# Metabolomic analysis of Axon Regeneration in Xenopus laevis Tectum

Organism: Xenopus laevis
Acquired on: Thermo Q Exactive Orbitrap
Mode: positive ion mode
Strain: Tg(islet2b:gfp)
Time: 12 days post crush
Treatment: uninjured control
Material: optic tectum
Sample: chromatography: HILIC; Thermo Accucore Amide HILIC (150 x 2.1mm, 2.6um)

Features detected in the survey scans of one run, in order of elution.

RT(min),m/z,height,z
2.31,478.2914,6.4e5,1
2.31,366.2910,6.3e5,1
2.31,239.1481,6.3e5,-
2.31,258.2783,6.0e5,-
2.31,87.0920,6.0e5,-
2.31,242.2835,6.0e5,1
2.31,119.1178,5.9e5,-
2.31,308.2421,5.9e5,-
2.31,553.3119,5.8e5,1
2.31,312.2886,5.8e5,-
2.31,251.1846,5.7e5,-
2.31,196.2054,5.6e5,-
2.31,277.1131,5.6e5,1
2.31,708.4868,5.6e5,1
2.31,597.3380,5.5e5,-
2.31,277.1040,5.3e5,-
2.31,340.3199,5.2e5,-
2.31,250.2005,5.2e5,-
2.31,111.0918,5.2e5,-
2.31,338.2597,5.1e5,-
2.31,312.3614,5.0e5,-
2.31,132.0029,4.9e5,-
2.31,393.2081,4.9e5,-
2.31,421.3158,4.9e5,-
2.31,91.0544,4.9e5,-
2.31,296.2937,4.9e5,-
2.31,270.2783,4.8e5,-
2.31,195.1487,4.8e5,-
2.31,652.4092,4.8e5,1
2.31,631.2991,4.8e5,-
2.31,453.2081,4.8e5,-
2.31,155.1441,4.7e5,-
2.31,497.2342,4.7e5,-
2.31,220.0897,4.7e5,-
2.31,608.3831,4.6e5,1
2.31,166.0719,4.5e5,-
2.31,641.3640,4.2e5,1
2.31,268.2109,4.1e5,-
2.31,296.2422,4.1e5,-
2.31,359.2213,4.0e5,-
2.31,114.1277,4.0e5,-
2.31,153.1382,3.9e5,-
2.31,340.3926,3.8e5,-
2.31,437.2341,3.8e5,-
2.31,509.2860,3.7e5,1
2.31,587.2729,3.7e5,1
2.31,222.1693,3.7e5,-
2.31,233.0779,3.7e5,-
2.31,330.3143,3.7e5,-
2.31,493.3119,3.7e5,-
2.31,675.3252,3.6e5,1
2.31,119.0853,3.6e5,-
2.31,127.1228,3.6e5,-
2.31,160.1328,3.5e5,-
2.31,285.3271,3.5e5,-
2.31,368.3509,3.5e5,-
2.31,144.9818,3.5e5,-
2.31,180.0875,3.4e5,-
2.31,215.1248,3.4e5,-
2.31,354.4082,3.3e5,-
2.31,82.0530,3.3e5,-
2.31,168.0651,3.3e5,-
2.31,527.2728,3.3e5,-
2.31,537.3381,3.2e5,1
2.31,472.3617,3.2e5,1
2.31,696.4352,3.1e5,1
2.31,277.0769,3.1e5,-
2.31,400.3044,3.0e5,-
2.31,371.0910,3.0e5,-
2.31,148.0965,3.0e5,-
2.31,742.4480,2.9e5,1
2.31,129.1384,2.9e5,-
2.31,506.3229,2.9e5,-
2.31,685.3903,2.9e5,1
2.31,434.2655,2.9e5,-
2.31,155.1175,2.8e5,-
2.31,483.2468,2.8e5,-
2.31,387.0859,2.8e5,-
2.31,449.3470,2.8e5,-
2.31,90.9770,2.8e5,-
2.31,786.4737,2.8e5,1
2.31,173.0780,2.7e5,-
2.31,483.1637,2.7e5,-
2.31,719.3507,2.7e5,1
2.31,372.2579,2.7e5,-
2.31,206.1017,2.7e5,-
2.31,449.2859,2.7e5,-
2.31,543.2471,2.7e5,-
2.31,252.1434,2.7e5,-
2.31,71.0820,2.6e5,-
2.31,158.1536,2.6e5,-
2.31,550.2642,2.6e5,-
2.31,541.2604,2.6e5,-
2.31,174.1485,2.5e5,-
2.31,394.3514,2.5e5,-
2.31,752.5132,2.5e5,1
2.31,244.1900,2.5e5,-
2.31,334.2861,2.4e5,-
2.31,272.2938,2.4e5,-
2.31,97.0399,2.4e5,-
2.31,228.2315,2.4e5,-
2.31,97.0763,2.4e5,-
2.31,336.2731,2.4e5,-
2.31,280.1900,2.4e5,-
2.31,121.9743,2.3e5,-
2.31,430.2421,2.3e5,-
2.31,462.3480,2.3e5,-
2.31,342.2628,2.3e5,-
2.31,581.3641,2.3e5,-
2.31,331.2080,2.2e5,-
2.31,481.2601,2.2e5,-
2.31,571.2991,2.2e5,-
2.31,495.0888,2.2e5,-
2.31,139.0498,2.2e5,-
2.31,328.3198,2.2e5,-
2.31,283.1741,2.2e5,-
2.31,468.3879,2.1e5,-
2.31,526.4297,2.1e5,-
2.31,271.1152,2.1e5,-
2.31,193.1331,2.1e5,-
2.31,115.1229,2.0e5,-
2.31,188.1639,2.0e5,-
2.31,159.1124,2.0e5,-
2.31,763.3773,2.0e5,-
2.31,599.3880,2.0e5,-
2.31,615.3247,2.0e5,-
2.31,156.0417,2.0e5,-
2.31,328.1378,1.9e5,-
2.31,796.5393,1.9e5,1
2.31,122.0963,1.9e5,-
2.31,286.3096,1.9e5,-
2.31,462.2965,1.9e5,-
2.31,336.2421,1.9e5,-
2.31,516.3879,1.8e5,-
2.31,140.0678,1.8e5,-
2.31,585.2865,1.8e5,-
2.31,465.2601,1.8e5,-
2.31,633.2954,1.8e5,-
2.31,625.3899,1.8e5,-
2.31,91.0536,1.8e5,-
2.31,146.9800,1.8e5,-
2.31,174.0172,1.8e5,-
2.31,536.3634,1.7e5,-
2.31,376.3563,1.7e5,-
2.31,438.3775,1.7e5,-
2.31,482.4034,1.7e5,-
2.31,342.1008,1.7e5,-
2.31,391.1922,1.7e5,-
2.31,255.1558,1.6e5,-
2.31,512.4140,1.6e5,-
2.31,307.0917,1.6e5,-
2.31,101.1075,1.6e5,-
2.31,190.1068,1.6e5,-
2.31,210.1330,1.6e5,-
2.31,226.9508,1.5e5,-
2.31,121.0161,1.5e5,-
2.31,428.3357,1.5e5,-
2.31,81.9882,1.5e5,-
2.31,340.3564,1.5e5,-
2.31,405.0521,1.5e5,-
2.31,557.1777,1.5e5,-
2.31,729.4168,1.4e5,-
2.31,347.1293,1.4e5,-
2.31,416.2837,1.4e5,-
2.31,560.4135,1.4e5,-
2.31,204.1396,1.4e5,-
2.31,155.1539,1.4e5,-
2.31,134.0960,1.4e5,-
2.31,511.0835,1.4e5,-
2.31,380.3358,1.4e5,-
2.31,420.3305,1.3e5,-
2.31,378.1968,1.3e5,-
2.31,362.3040,1.3e5,-
2.31,424.3618,1.3e5,-
2.31,169.1331,1.3e5,-
2.31,658.5075,1.3e5,-
2.31,429.3712,1.3e5,-
2.31,375.1951,1.3e5,-
2.31,106.0864,1.3e5,-
2.31,830.4993,1.2e5,-
2.31,556.4400,1.2e5,-
2.31,278.2318,1.2e5,-
2.31,629.3119,1.2e5,-
2.31,444.3071,1.2e5,-
2.31,242.2471,1.2e5,-
2.31,276.2679,1.2e5,-
2.31,108.0809,1.1e5,-
2.31,703.3767,1.1e5,-
2.31,525.2862,1.1e5,1
2.31,498.3983,1.1e5,-
2.31,301.1257,1.1e5,-
2.31,106.0652,1.1e5,-
2.31,111.0553,1.1e5,-
2.31,840.5645,1.1e5,-
2.31,289.1402,1.0e5,-
2.31,213.2319,1.0e5,-
2.31,440.4082,9.7e4,-
2.31,169.1695,9.5e4,-
2.31,138.1217,9.4e4,-
2.31,114.0662,9.3e4,-
2.31,165.1382,9.2e4,-
2.33,198.0972,9.4e5,-
2.33,133.0758,6.9e5,-
2.33,460.2677,4.4e5,-
2.33,270.3145,4.2e5,1
2.33,123.0552,3.0e5,-
2.33,393.2846,2.8e5,-
2.33,173.1069,2.7e5,-
2.33,202.1796,2.1e5,-
2.33,230.2471,1.9e5,-
2.33,179.0633,1.8e5,-
2.33,150.1274,1.5e5,-
2.33,200.2367,1.4e5,-
2.33,340.2567,1.3e5,-
2.33,399.2492,1.2e5,-
2.33,410.3463,9.0e4,-
2.33,570.4556,8.2e4,-
2.37,129.1020,9.7e4,-
2.38,100.1123,7.6e5,1
2.38,87.1001,4.3e5,-
2.38,119.0853,1.5e5,-
2.38,366.1595,9.6e4,-
2.40,272.2574,1.0e6,1
2.40,123.0789,1.0e6,-
2.40,95.0606,8.6e5,-
2.40,81.0451,8.3e5,-
2.40,102.1279,6.3e5,-
2.40,132.0029,4.6e5,-
2.40,195.1221,4.5e5,-
2.40,337.1451,3.9e5,-
2.40,251.1844,3.6e5,-
2.40,250.2005,3.5e5,-
2.40,296.2937,3.1e5,-
2.40,84.0641,2.9e5,-
2.40,146.0184,2.7e5,-
2.40,102.0551,2.5e5,-
2.40,144.9817,2.4e5,-
2.40,215.1247,2.0e5,-
2.40,156.0416,2.0e5,-
2.40,173.0779,1.9e5,-
2.40,155.1174,1.6e5,-
2.40,114.1107,1.6e5,-
2.40,374.2609,1.6e5,-
2.40,90.0916,1.5e5,-
2.40,375.3438,1.4e5,-
2.40,341.3957,1.4e5,-
2.40,332.3195,1.2e5,-
2.40,146.9799,1.1e5,-
2.40,140.0678,1.0e5,-
2.40,740.4610,1.0e5,-
2.40,313.3645,8.7e4,-
2.49,432.2787,1.0e6,1
2.49,388.2524,1.0e6,1
2.49,476.3048,9.0e5,1
2.49,362.2463,9.0e5,1
2.49,233.2004,8.9e5,1
2.49,263.0879,8.1e5,1
2.49,576.4083,7.9e5,1
2.49,300.2005,7.8e5,1
2.49,520.3308,7.3e5,1
2.49,346.3090,6.8e5,1
2.49,532.3823,6.7e5,1
2.49,620.4344,6.6e5,1
2.49,318.2909,6.5e5,1
2.49,205.0787,5.6e5,-
2.49,566.3432,5.5e5,1
2.49,610.3693,5.4e5,1
2.49,654.3954,5.1e5,1
2.49,664.4606,5.1e5,1
2.49,305.1558,4.6e5,1
2.49,139.1225,4.4e5,-
2.49,326.3768,4.0e5,1
2.49,698.4213,3.8e5,1
2.49,708.4866,3.7e5,1
2.49,228.2678,3.7e5,1
2.49,488.3562,3.7e5,1
2.49,564.3567,3.5e5,1
2.49,608.3828,3.2e5,1
2.49,349.1819,3.2e5,1
2.49,196.2053,3.2e5,-
2.49,328.2316,3.1e5,-
2.49,141.1382,3.0e5,-
2.49,393.2078,3.0e5,1
2.49,372.2577,2.9e5,-
2.49,298.3456,2.8e5,1
2.49,522.3173,2.7e5,1
2.49,261.1299,2.6e5,-
2.49,242.2833,2.5e5,1
2.49,182.1897,2.4e5,-
2.49,652.4090,2.3e5,1
2.49,277.1130,2.2e5,-
2.49,374.3402,2.2e5,1
2.49,118.0862,2.2e5,-
2.49,217.1039,2.2e5,-
2.49,111.0917,2.2e5,-
2.49,318.2779,2.1e5,1
2.49,444.3301,2.0e5,1
2.49,365.1558,2.0e5,-
2.49,437.2340,2.0e5,1
2.49,742.4473,2.0e5,1
2.49,212.1485,2.0e5,-
2.49,336.2359,1.9e5,-
2.49,372.2417,1.9e5,-
2.49,416.2837,1.9e5,-
2.49,414.1461,1.9e5,1
2.49,481.2602,1.9e5,-
2.49,493.3116,1.8e5,1
2.49,180.0583,1.7e5,-
2.49,597.3377,1.7e5,-
2.49,409.1818,1.7e5,-
2.49,374.2609,1.7e5,-
2.49,273.1662,1.7e5,-
2.49,472.3616,1.7e5,-
2.49,285.2890,1.6e5,-
2.49,752.5126,1.6e5,1
2.49,696.4351,1.6e5,1
2.49,371.0908,1.6e5,-
2.49,342.2626,1.6e5,-
2.49,527.2726,1.6e5,-
2.49,132.0029,1.5e5,-
2.49,271.2733,1.5e5,-
2.49,106.0863,1.5e5,-
2.49,453.2078,1.5e5,-
2.49,258.2782,1.5e5,-
2.49,368.3508,1.4e5,-
2.49,786.4736,1.4e5,-
2.49,300.2884,1.4e5,1
2.49,478.2911,1.4e5,-
2.49,91.0544,1.3e5,-
2.49,388.3922,1.3e5,-
2.49,740.4608,1.3e5,-
2.49,537.3375,1.3e5,1
2.49,460.3098,1.3e5,-
2.49,312.2883,1.3e5,1
2.49,641.3637,1.2e5,1
2.49,421.3155,1.2e5,-
2.49,560.4136,1.2e5,-
2.49,338.2594,1.2e5,-
2.49,198.0970,1.2e5,-
2.49,625.3900,1.2e5,-
2.49,525.2863,1.2e5,-
2.49,796.5386,1.2e5,1
2.49,195.1219,1.1e5,-
2.49,270.2781,1.1e5,-
2.49,587.2726,1.1e5,-
2.49,133.0757,1.1e5,-
2.49,581.3636,1.1e5,1
2.49,516.3874,1.1e5,-
2.49,282.1899,1.1e5,-
2.49,195.1486,1.0e5,-
2.49,541.2599,9.9e4,-
2.49,497.2340,9.9e4,-
2.49,331.2076,9.8e4,-
2.49,119.1178,9.8e4,-
2.49,213.2318,9.8e4,-
2.49,330.1985,9.6e4,-
2.49,550.3485,9.5e4,-
2.49,675.3247,9.5e4,-
2.49,512.4139,9.4e4,-
2.49,685.3898,9.4e4,-
2.49,155.1440,9.3e4,-
2.49,556.4396,9.3e4,-
2.49,569.3122,9.2e4,-
2.49,358.2263,9.2e4,-
2.49,239.1479,9.0e4,-
2.49,278.1164,9.0e4,-
2.49,119.0853,8.9e4,-
2.49,604.4395,8.7e4,-
2.49,509.2858,8.7e4,-
2.49,354.4081,8.4e4,-
2.49,571.2987,8.2e4,-
2.49,71.0820,8.1e4,-
2.49,506.3226,7.9e4,-
2.49,504.3361,7.8e4,-
2.49,498.3981,7.7e4,-
2.49,600.4653,7.7e4,-
2.49,543.2465,7.6e4,-
2.49,359.2211,7.6e4,-
2.49,526.4294,7.6e4,-
2.49,482.4035,7.6e4,-
2.49,202.1794,7.5e4,-
2.51,300.3249,9.1e5,1
2.51,113.1073,8.2e5,1
2.51,100.1122,6.3e5,1
2.51,324.1499,5.7e5,1
2.51,167.1537,5.6e5,1
2.51,79.9901,5.5e5,-
2.51,272.2573,5.3e5,1
2.51,282.3145,5.0e5,1
2.51,118.1225,5.0e5,-
2.51,125.1071,4.9e5,1
2.51,352.1810,4.1e5,1
2.51,203.1748,3.9e5,1
2.51,256.1744,3.4e5,-
2.51,368.4236,3.4e5,1
2.51,87.1001,3.2e5,-
2.51,342.3353,3.0e5,1
2.51,69.0453,2.9e5,-
2.51,132.1016,2.5e5,-
2.51,348.3247,2.3e5,1
